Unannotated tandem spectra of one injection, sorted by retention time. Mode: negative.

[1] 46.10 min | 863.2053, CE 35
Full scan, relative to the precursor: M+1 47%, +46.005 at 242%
mz,intensity
644.381,7
802.365,5
804.444,5
819.513,9
820.433,8
827.383,5
830.310,5
834.563,5
845.454,100
846.336,50

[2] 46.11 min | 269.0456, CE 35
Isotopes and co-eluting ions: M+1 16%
mz,intensity
132.976,13
150.964,4
156.129,6
157.094,13
159.106,9
169.090,34
171.100,4
173.107,5
180.092,23
181.110,72
182.073,9
183.083,27
195.074,4
196.062,34
197.075,45
198.088,4
199.046,26
200.125,4
201.036,78
202.036,5
213.182,14
214.214,8
224.058,42
225.044,100
227.046,31
239.878,16
241.097,47

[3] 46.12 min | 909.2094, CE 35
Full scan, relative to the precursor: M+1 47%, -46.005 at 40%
mz,intensity
627.393,10
628.393,35
781.256,6
795.197,4
848.609,6
866.547,32
867.591,36
874.406,7
875.458,5
880.359,10
881.419,7
892.445,100
893.470,44

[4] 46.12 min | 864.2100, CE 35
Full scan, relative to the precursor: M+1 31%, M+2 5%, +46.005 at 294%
mz,intensity
610.411,5
626.685,6
644.255,9
801.448,5
802.388,6
804.009,6
804.674,5
812.337,5
819.433,18
820.448,7
830.435,5
832.761,5
833.476,7
834.557,9
845.456,100
846.343,65

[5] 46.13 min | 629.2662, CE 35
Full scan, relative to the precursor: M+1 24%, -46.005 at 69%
mz,intensity
195.171,7
225.079,19
243.145,20
257.007,11
276.262,32
281.198,10
285.342,8
300.213,12
313.118,8
324.230,17
327.124,14
345.263,11
383.393,9
430.466,28
459.212,9
460.409,8
470.543,14
473.373,21
499.417,7
513.584,10
515.432,12
516.346,9
523.390,12
527.407,11
537.289,8
554.675,11
584.358,75
585.276,10
594.534,9
597.645,9
598.569,92
599.533,16
610.638,100
611.518,59
612.386,20
619.698,43

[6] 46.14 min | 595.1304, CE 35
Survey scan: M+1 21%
mz,intensity
172.932,5
191.103,4
196.997,5
223.103,5
265.159,5
291.208,4
327.178,14
353.115,5
371.053,100
389.193,11
397.032,52
465.320,6
576.305,26
577.283,17

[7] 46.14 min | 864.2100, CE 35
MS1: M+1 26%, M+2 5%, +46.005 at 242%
mz,intensity
626.492,5
644.378,10
801.331,5
802.366,5
804.366,8
819.475,24
820.487,12
828.465,5
830.403,4
833.458,5
834.510,9
845.414,100
846.332,77

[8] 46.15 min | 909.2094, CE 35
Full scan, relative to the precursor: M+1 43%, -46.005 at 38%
mz,intensity
626.408,6
627.356,6
628.385,28
629.416,10
680.449,8
781.853,5
795.126,4
796.334,5
809.749,6
848.398,6
866.506,53
867.585,44
875.426,8
879.330,7
880.427,15
881.504,7
886.643,7
888.880,5
892.466,100
893.420,53
898.905,4

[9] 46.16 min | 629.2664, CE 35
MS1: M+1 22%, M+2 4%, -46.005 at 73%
mz,intensity
224.966,11
243.135,5
244.199,5
276.200,22
277.252,5
285.029,5
309.248,5
313.306,6
327.144,4
354.237,5
368.205,7
380.998,5
455.314,8
470.344,8
499.391,10
500.304,5
513.386,13
515.312,7
539.599,5
548.492,6
549.504,7
567.350,8
581.385,9
583.399,4
584.505,100
585.463,36
592.277,7
597.558,9
598.476,31
599.536,20
607.384,14
610.570,90
611.525,36
613.975,9
619.478,11
620.479,5

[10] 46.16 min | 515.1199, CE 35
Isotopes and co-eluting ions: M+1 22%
mz,intensity
253.050,100
415.129,13

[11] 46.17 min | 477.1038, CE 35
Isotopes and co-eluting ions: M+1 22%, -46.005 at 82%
mz,intensity
269.081,34
431.171,100

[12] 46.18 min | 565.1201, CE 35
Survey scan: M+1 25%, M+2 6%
mz,intensity
172.991,8
197.130,7
265.217,6
323.199,5
327.154,13
341.125,16
367.187,58
371.074,100
389.149,7
397.109,10
546.486,5
547.285,8

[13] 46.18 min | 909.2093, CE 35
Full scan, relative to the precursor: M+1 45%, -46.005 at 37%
mz,intensity
434.366,4
554.373,4
627.389,13
628.376,24
629.392,11
779.445,6
836.695,4
848.477,6
849.484,7
866.498,63
867.558,29
874.365,7
875.321,6
880.247,19
881.107,15
886.818,4
889.306,6
892.477,100
893.551,56

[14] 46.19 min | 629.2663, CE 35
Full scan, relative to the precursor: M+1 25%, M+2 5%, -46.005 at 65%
mz,intensity
583.382,100
610.443,5
611.409,6

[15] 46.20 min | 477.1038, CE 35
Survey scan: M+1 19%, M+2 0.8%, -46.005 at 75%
mz,intensity
269.063,33
431.151,100

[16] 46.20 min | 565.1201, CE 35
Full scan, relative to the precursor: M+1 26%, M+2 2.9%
mz,intensity
172.914,6
193.030,4
196.951,8
265.156,5
327.140,10
341.090,15
367.185,71
371.071,100
389.117,9
397.229,8
547.227,9

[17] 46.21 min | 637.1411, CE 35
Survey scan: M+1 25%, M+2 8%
mz,intensity
197.026,6
223.103,6
226.006,12
280.201,16
291.124,5
314.275,20
315.269,5
401.178,5
412.967,15
431.292,6
497.318,5
498.513,4
505.379,4
507.309,10
508.440,100
533.134,4
548.367,5
576.999,47
592.660,17
593.469,85
602.472,6
606.490,7
607.507,18
618.433,37
619.462,46
627.397,11

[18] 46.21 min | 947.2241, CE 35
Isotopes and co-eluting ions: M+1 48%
mz,intensity
720.690,5
732.759,4
784.545,6
833.377,7
850.162,4
860.446,7
885.601,4
887.490,4
904.495,30
905.535,11
912.518,5
917.865,10
918.587,7
919.564,6
921.969,5
930.480,100
931.473,35

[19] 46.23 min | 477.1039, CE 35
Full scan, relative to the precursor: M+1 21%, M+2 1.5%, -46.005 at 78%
mz,intensity
269.099,35
431.155,100

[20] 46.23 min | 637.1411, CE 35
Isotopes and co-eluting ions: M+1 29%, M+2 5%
mz,intensity
197.013,15
223.124,10
226.102,6
247.124,8
265.042,8
280.086,6
291.195,12
314.121,12
335.054,4
412.984,34
431.253,5
438.975,11
507.408,5
508.420,49
521.147,6
532.973,8
577.023,100
592.660,9
593.513,35
606.451,5
607.513,4
618.401,22
619.407,32

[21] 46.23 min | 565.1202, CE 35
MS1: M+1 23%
mz,intensity
173.005,7
193.101,4
197.063,6
265.105,8
323.058,4
327.185,16
341.127,18
367.139,77
371.148,100
389.074,12
397.080,10
520.296,4
546.970,18

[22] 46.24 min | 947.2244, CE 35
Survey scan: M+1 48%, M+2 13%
mz,intensity
732.396,6
833.319,5
834.496,4
886.382,10
900.502,6
904.453,15
905.402,12
912.715,4
916.483,9
917.560,6
918.487,11
930.451,100
931.588,44

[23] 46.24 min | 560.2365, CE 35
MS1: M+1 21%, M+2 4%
mz,intensity
185.037,5
237.130,5
241.211,44
260.159,9
261.175,50
281.214,8
298.302,6
318.233,34
378.247,19
396.232,15
429.293,28
431.378,4
530.394,4
541.281,4
542.266,100

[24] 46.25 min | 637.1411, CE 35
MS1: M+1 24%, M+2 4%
mz,intensity
197.053,12
223.103,12
247.078,7
265.103,5
280.224,4
291.169,16
314.180,11
413.068,36
439.115,10
508.455,27
533.005,8
576.937,100
592.356,5
593.484,16
607.454,5
618.200,12
619.346,26

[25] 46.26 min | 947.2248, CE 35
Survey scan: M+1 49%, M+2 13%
mz,intensity
515.195,5
516.146,6
732.363,6
833.478,14
834.595,4
886.387,9
904.482,26
905.582,9
912.358,7
913.371,4
916.425,16
917.326,8
918.490,10
926.464,6
930.490,100
931.461,28

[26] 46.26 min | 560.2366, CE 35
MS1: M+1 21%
mz,intensity
237.119,5
241.124,41
260.135,12
261.171,52
281.189,7
298.281,6
318.110,36
374.325,5
378.171,19
396.230,16
429.214,27
530.575,5
542.259,100

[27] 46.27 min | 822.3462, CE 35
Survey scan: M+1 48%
mz,intensity
389.244,4
390.334,21
645.476,6
689.330,9
690.533,4
692.305,22
693.460,16
759.352,4
777.481,20
778.563,17
786.256,6
790.600,10
791.502,9
792.411,6
799.755,6
803.635,100
804.471,74
805.455,5

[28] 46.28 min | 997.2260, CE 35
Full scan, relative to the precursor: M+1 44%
mz,intensity
867.444,5
952.578,22
953.571,12
960.497,6
965.020,7
966.545,16
967.571,9
978.450,100
979.534,59

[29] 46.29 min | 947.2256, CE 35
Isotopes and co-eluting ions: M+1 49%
mz,intensity
514.413,5
515.095,47
657.333,4
699.303,4
776.486,6
817.497,5
902.483,23
903.638,25
910.792,10
911.489,5
916.498,14
917.587,8
928.590,100
929.432,76

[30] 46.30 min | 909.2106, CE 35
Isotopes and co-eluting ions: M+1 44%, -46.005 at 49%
mz,intensity
277.237,4
552.488,7
627.341,35
761.786,5
779.509,9
793.428,5
803.496,5
846.689,8
863.423,4
864.493,100
865.551,30
873.737,8
878.460,7
890.415,83
891.420,42

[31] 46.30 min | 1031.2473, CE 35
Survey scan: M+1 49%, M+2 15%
mz,intensity
415.107,17
514.941,79
701.407,4
796.079,5
915.612,6
950.559,5
969.562,6
982.751,4
986.701,29
987.477,14
991.060,5
994.561,5
995.613,7
1000.772,5
1001.461,6
1004.494,5
1009.531,28
1012.345,100
1013.516,72
1015.112,4
1016.244,6

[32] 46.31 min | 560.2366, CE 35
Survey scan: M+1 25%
mz,intensity
185.123,5
227.206,6
241.187,47
260.310,12
261.192,58
281.189,4
298.204,5
318.211,33
374.215,4
378.211,20
396.237,16
429.194,29
530.472,9
542.235,100

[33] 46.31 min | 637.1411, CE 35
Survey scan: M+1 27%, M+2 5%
mz,intensity
226.081,8
280.022,6
314.192,7
315.241,10
508.311,100
509.319,5
575.336,6
593.429,26
607.402,17
619.374,46
620.406,5

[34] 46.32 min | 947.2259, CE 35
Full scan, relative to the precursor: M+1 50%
mz,intensity
415.185,16
515.068,100
699.276,5
831.995,7
859.889,6
885.531,5
901.826,5
902.647,25
903.621,21
904.418,4
910.844,10
915.746,6
916.730,12
917.536,9
924.521,4
928.434,76
929.507,72

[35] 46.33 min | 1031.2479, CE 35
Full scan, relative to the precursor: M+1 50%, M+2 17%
mz,intensity
414.965,19
442.353,5
514.965,100
857.338,4
901.470,6
916.668,5
917.628,4
951.384,4
968.479,4
969.576,8
986.604,10
987.687,16
994.462,8
995.391,13
996.658,5
1000.568,13
1001.733,5
1009.594,23
1012.326,73
1013.543,89

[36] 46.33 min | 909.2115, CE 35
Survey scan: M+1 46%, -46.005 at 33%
mz,intensity
552.494,8
553.403,4
566.347,5
627.461,23
650.438,4
667.444,4
754.665,5
864.441,91
865.485,30
872.398,9
873.607,4
878.491,13
879.587,8
890.450,100
891.531,40

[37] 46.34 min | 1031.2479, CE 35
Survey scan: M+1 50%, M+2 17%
mz,intensity
515.069,7
857.578,5
951.373,5
987.520,22
988.523,13
995.595,10
996.509,4
1000.623,6
1001.605,18
1002.686,6
1009.890,50
1010.710,6
1012.018,15
1013.427,100
1014.333,53

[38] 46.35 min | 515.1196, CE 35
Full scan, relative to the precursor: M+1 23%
mz,intensity
253.025,100
254.184,56
415.146,13
416.090,8

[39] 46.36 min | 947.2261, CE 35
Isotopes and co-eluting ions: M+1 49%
mz,intensity
415.106,6
514.996,56
701.467,7
766.421,5
885.527,10
898.554,4
901.883,4
902.618,26
903.529,13
910.519,4
911.369,6
916.410,14
917.630,10
928.445,100
929.437,91

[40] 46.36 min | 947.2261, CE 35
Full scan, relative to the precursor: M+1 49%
mz,intensity
514.992,21
802.695,8
833.392,14
843.396,4
885.638,6
903.541,24
904.594,10
911.451,6
916.478,31
917.454,10
918.630,6
929.434,100
930.441,53
931.355,5

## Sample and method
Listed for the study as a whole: food metagenome, blank sample
Mass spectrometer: LTQ-FT (Thermo Fisher Scientific)
This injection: organism: food metagenome; food: Natto
Dataset: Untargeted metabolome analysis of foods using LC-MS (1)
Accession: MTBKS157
